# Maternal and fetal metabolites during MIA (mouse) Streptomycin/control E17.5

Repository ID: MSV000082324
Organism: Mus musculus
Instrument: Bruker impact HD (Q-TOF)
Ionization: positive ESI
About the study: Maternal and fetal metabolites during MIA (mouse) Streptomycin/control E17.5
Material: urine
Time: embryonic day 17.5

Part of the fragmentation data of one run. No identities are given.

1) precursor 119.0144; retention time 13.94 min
77.933 <0.032>
88.003 <0.033>
89.964 <0.023>
90.951 <0.030>
99.011 <0.061>
100.932 <0.035>
103.955 <0.023>
107.014 <0.032>
108.016 <1.000>
111.971 <0.021>
112.968 <0.027>
113.963 <0.154>
115.031 <0.028>
119.017 <0.043>

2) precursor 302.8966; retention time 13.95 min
116.975 <0.143>
177.864 <0.117>
178.915 <0.094>
179.900 <0.104>
180.888 <0.159>
188.877 <0.156>
189.882 <0.091>
197.894 <0.097>
208.884 <0.127>
209.011 <0.114>
213.896 <0.097>
215.901 <0.101>
217.992 <0.107>
218.865 <0.094>
225.876 <0.091>
226.894 <0.234>
235.866 <0.224>
236.873 <0.136>
237.882 <0.104>
239.898 <0.107>
244.915 <0.110>
251.879 <0.146>
252.883 <0.136>
253.882 <0.857>
254.885 <0.101>
260.017 <0.107>
261.091 <0.097>
273.892 <0.159>
274.911 <0.091>
276.897 <0.370>
279.902 <0.179>
280.885 <0.250>
281.876 <1.000>
282.886 <0.130>
297.808 <0.101>
298.876 <0.451>

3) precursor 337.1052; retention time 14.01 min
123.105 <0.081>
177.960 <0.087>
203.874 <0.055>
208.884 <0.097>
222.889 <0.084>
226.890 <0.078>
234.943 <0.081>
248.965 <0.055>
250.876 <0.055>
252.039 <0.068>
252.848 <0.071>
261.906 <0.097>
264.864 <0.104>
273.863 <0.055>
274.914 <0.087>
276.918 <0.087>
277.334 <0.078>
277.696 <0.065>
277.890 <0.058>
278.246 <0.097>
280.859 <0.084>
289.870 <0.184>
292.885 <0.084>
293.884 <0.065>
295.938 <0.091>
296.905 <0.094>
303.868 <0.100>
303.892 <0.087>
304.872 <0.139>
309.947 <0.084>
316.878 <0.058>
322.881 <0.068>
325.349 <0.061>
325.924 <0.113>
329.785 <0.061>
337.105 <1.000>

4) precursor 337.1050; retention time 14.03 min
131.977 <0.469>
149.988 <0.755>
178.879 <0.388>
193.880 <0.449>
204.985 <0.490>
209.183 <0.551>
241.928 <0.429>
248.858 <0.408>
251.923 <0.571>
253.887 <0.469>
254.886 <0.449>
255.841 <0.490>
259.034 <0.429>
270.955 <0.632>
271.121 <0.592>
274.914 <0.714>
285.922 <0.490>
287.140 <0.510>
289.880 <1.000>
293.906 <0.694>
295.883 <0.449>
296.871 <0.490>
302.343 <0.469>
306.840 <0.490>
309.877 <0.469>
309.930 <0.530>
310.895 <0.490>
310.949 <0.469>
311.955 <0.530>
313.862 <0.449>
314.860 <0.755>
318.823 <0.490>
319.240 <0.449>
325.806 <0.449>
330.847 <0.510>
335.372 <0.551>

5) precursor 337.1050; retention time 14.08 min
156.026 <0.116>
170.878 <0.120>
178.972 <0.103>
179.977 <0.050>
188.968 <0.074>
204.837 <0.083>
214.916 <0.078>
223.917 <0.165>
226.893 <0.103>
242.938 <0.099>
243.868 <0.087>
248.041 <0.116>
250.943 <0.091>
253.907 <0.062>
269.856 <0.128>
270.867 <0.145>
274.864 <0.074>
277.893 <0.070>
279.089 <0.070>
292.884 <0.141>
293.914 <0.095>
296.997 <0.091>
297.834 <0.095>
297.880 <0.070>
311.880 <0.074>
311.957 <0.062>
313.982 <0.103>
316.836 <0.074>
331.198 <0.074>
332.874 <0.083>
333.861 <0.054>
334.692 <0.087>
335.139 <0.207>
335.188 <0.091>
335.260 <0.120>
337.104 <1.000>

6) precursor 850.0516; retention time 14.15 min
83.020 <0.070>
128.990 <0.043>
175.987 <0.045>
224.992 <0.078>
245.937 <0.063>
268.006 <0.065>
320.940 <0.068>
338.928 <0.055>
363.941 <0.047>
428.757 <0.045>
431.930 <0.041>
447.315 <0.053>
482.258 <0.053>
489.791 <0.061>
521.629 <0.043>
546.739 <0.047>
563.899 <0.047>
563.973 <0.055>
577.626 <0.043>
596.083 <0.045>
621.201 <0.049>
632.101 <0.053>
655.172 <0.065>
666.561 <0.053>
675.977 <0.061>
681.237 <0.043>
686.125 <0.045>
711.500 <0.057>
715.659 <0.047>
720.594 <0.078>
744.655 <0.047>
761.185 <0.047>
808.003 <1.000>
808.350 <0.049>
809.003 <0.133>
850.041 <0.205>

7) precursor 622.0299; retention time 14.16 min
164.958 <0.104>
191.051 <0.045>
205.984 <0.047>
210.919 <0.083>
227.949 <0.052>
246.864 <0.047>
246.923 <0.069>
247.946 <0.123>
266.924 <0.059>
270.928 <0.057>
285.932 <0.069>
289.950 <0.147>
295.827 <0.045>
405.720 <0.055>
426.311 <0.071>
430.678 <0.047>
443.778 <0.057>
467.334 <0.062>
472.288 <0.047>
474.767 <0.052>
475.664 <0.062>
475.988 <0.057>
499.695 <0.052>
508.184 <0.069>
509.718 <0.076>
510.345 <0.055>
530.784 <0.066>
531.801 <0.059>
534.513 <0.083>
542.022 <0.066>
558.009 <0.090>
559.669 <0.057>
574.919 <0.047>
581.234 <0.071>
596.951 <0.047>
622.026 <1.000>

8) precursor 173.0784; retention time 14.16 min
84.960 <0.205>
100.020 <0.116>
115.076 <0.086>
120.972 <0.112>
122.014 <0.134>
125.956 <0.093>
130.934 <0.101>
130.966 <0.209>
131.009 <0.078>
131.931 <0.112>
131.954 <0.101>
132.000 <0.179>
133.948 <0.093>
133.971 <0.071>
138.951 <0.097>
143.994 <0.142>
148.982 <0.164>
149.942 <0.134>
149.971 <0.090>
150.011 <1.000>
154.968 <0.090>
154.986 <0.097>
160.967 <0.045>
167.943 <0.097>
173.078 <0.515>

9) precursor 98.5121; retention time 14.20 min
87.004 <0.817>
88.025 <0.058>
90.947 <0.047>
95.982 <0.078>
96.009 <1.000>
97.009 <0.025>

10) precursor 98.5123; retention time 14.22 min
86.007 <0.096>
87.004 <1.000>
95.010 <0.187>
96.010 <0.924>
97.007 <0.073>

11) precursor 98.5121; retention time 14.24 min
77.996 <0.061>
86.007 <0.103>
87.005 <1.000>
90.947 <0.062>
95.012 <0.182>
96.008 <0.552>

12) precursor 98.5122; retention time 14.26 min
84.953 <0.056>
86.002 <0.089>
87.005 <1.000>
87.059 <0.063>
90.946 <0.037>
95.011 <0.042>
96.009 <1.000>
